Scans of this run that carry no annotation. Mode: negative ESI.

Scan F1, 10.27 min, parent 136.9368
<peaks>
76.970/100
99.930/59
93.034/44
78.959/22
91.017/22
92.031/22
108.025/22
42.000/11
59.964/11
65.036/11
65.995/11
78.914/11
101.920/11
110.936/11
</peaks>

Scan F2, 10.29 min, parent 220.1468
<peaks>
205.121/100
220.148/48
149.062/43
148.055/30
61.987/22
108.024/8
105.074/7
121.064/7
135.971/7
59.015/4
79.957/4
134.890/4
177.128/4
204.110/4
41.999/2
45.995/2
66.011/2
74.963/2
75.004/2
76.970/2
80.968/2
93.030/2
</peaks>

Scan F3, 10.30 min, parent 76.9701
<peaks>
59.967/100
76.970/60
</peaks>

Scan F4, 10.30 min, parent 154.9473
<peaks>
59.014/100
76.971/10
136.936/6
94.981/2
</peaks>

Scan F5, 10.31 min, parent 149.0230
<peaks>
92.026/100
61.986/80
63.995/80
120.023/40
48.000/20
65.013/20
74.984/20
93.030/20
119.029/20
121.026/20
</peaks>

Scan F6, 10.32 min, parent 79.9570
<peaks>
79.957/100
40.018/50
</peaks>

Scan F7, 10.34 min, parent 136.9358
<peaks>
93.034/100
76.971/91
99.926/32
136.938/18
45.993/10
65.041/10
78.969/10
108.021/10
41.998/7
65.999/7
77.962/7
78.918/7
78.959/7
79.957/7
92.025/7
94.978/7
101.921/7
101.932/7
109.938/7
59.965/4
60.988/4
62.988/4
</peaks>

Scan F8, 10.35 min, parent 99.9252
<peaks>
41.998/100
76.962/78
42.003/61
41.006/39
42.997/22
83.924/22
</peaks>

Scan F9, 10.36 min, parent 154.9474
<peaks>
59.013/100
76.969/8
136.938/4
</peaks>

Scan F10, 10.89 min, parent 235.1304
<peaks>
207.133/100
198.899/49
198.913/35
61.991/33
216.916/33
220.146/33
79.964/20
136.055/20
42.000/13
76.971/13
92.926/13
109.081/13
116.925/13
156.937/13
163.045/13
164.033/13
164.044/13
205.132/13
65.040/7
65.994/7
93.032/7
94.976/7
</peaks>

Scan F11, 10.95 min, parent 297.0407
<peaks>
61.989/100
132.048/45
149.012/35
183.009/35
59.018/27
199.168/27
213.181/27
281.010/27
79.960/18
119.945/18
143.899/18
152.043/18
178.932/18
196.010/18
223.959/18
224.111/18
264.974/18
45.994/10
77.040/10
79.964/10
89.022/10
92.921/10
</peaks>

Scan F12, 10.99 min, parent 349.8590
<peaks>
61.988/100
265.148/73
146.971/66
96.958/13
119.946/12
121.946/6
180.033/6
42.000/4
188.938/4
188.950/4
79.956/2
94.924/2
121.955/2
150.023/2
163.893/2
179.990/2
263.067/2
264.898/2
264.921/2
266.148/2
304.060/2
</peaks>

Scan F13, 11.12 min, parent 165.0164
<peaks>
121.032/100
149.012/73
74.991/65
61.987/60
92.027/36
93.032/28
77.037/18
63.995/11
77.044/11
91.019/11
59.013/8
59.967/8
120.023/8
80.916/7
132.980/7
41.008/4
41.998/4
42.998/4
66.001/4
79.961/4
94.032/4
118.962/4
</peaks>

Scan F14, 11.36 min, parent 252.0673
<peaks>
79.960/100
61.988/19
119.947/19
42.001/10
59.017/10
88.038/10
96.966/10
116.933/10
121.027/10
136.020/10
172.133/10
225.056/10
252.067/10
65.997/6
66.009/6
77.973/6
80.917/6
88.004/6
89.022/6
90.010/6
95.018/6
118.004/6
</peaks>

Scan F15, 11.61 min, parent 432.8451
<peaks>
146.968/100
61.989/43
119.948/12
59.013/8
92.930/3
176.930/3
204.934/3
227.200/3
</peaks>

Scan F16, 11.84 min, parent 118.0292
<peaks>
100.926/100
118.030/9
90.035/5
</peaks>

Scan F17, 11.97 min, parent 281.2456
<peaks>
61.990/100
199.168/42
79.957/37
185.160/35
59.017/26
196.010/17
42.999/13
79.965/13
116.069/13
116.969/13
80.966/8
87.009/8
96.963/8
101.020/8
116.931/8
180.048/8
180.953/8
198.972/8
41.995/5
75.009/5
83.028/5
92.925/5
</peaks>

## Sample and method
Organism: Homo sapiens
Mass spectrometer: ABI Sciex 6600 TripleTOF
Study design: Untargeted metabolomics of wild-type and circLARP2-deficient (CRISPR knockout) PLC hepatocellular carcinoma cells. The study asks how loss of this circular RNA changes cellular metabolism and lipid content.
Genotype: circLARP2 knockout
Material: Cultured cells
Strain: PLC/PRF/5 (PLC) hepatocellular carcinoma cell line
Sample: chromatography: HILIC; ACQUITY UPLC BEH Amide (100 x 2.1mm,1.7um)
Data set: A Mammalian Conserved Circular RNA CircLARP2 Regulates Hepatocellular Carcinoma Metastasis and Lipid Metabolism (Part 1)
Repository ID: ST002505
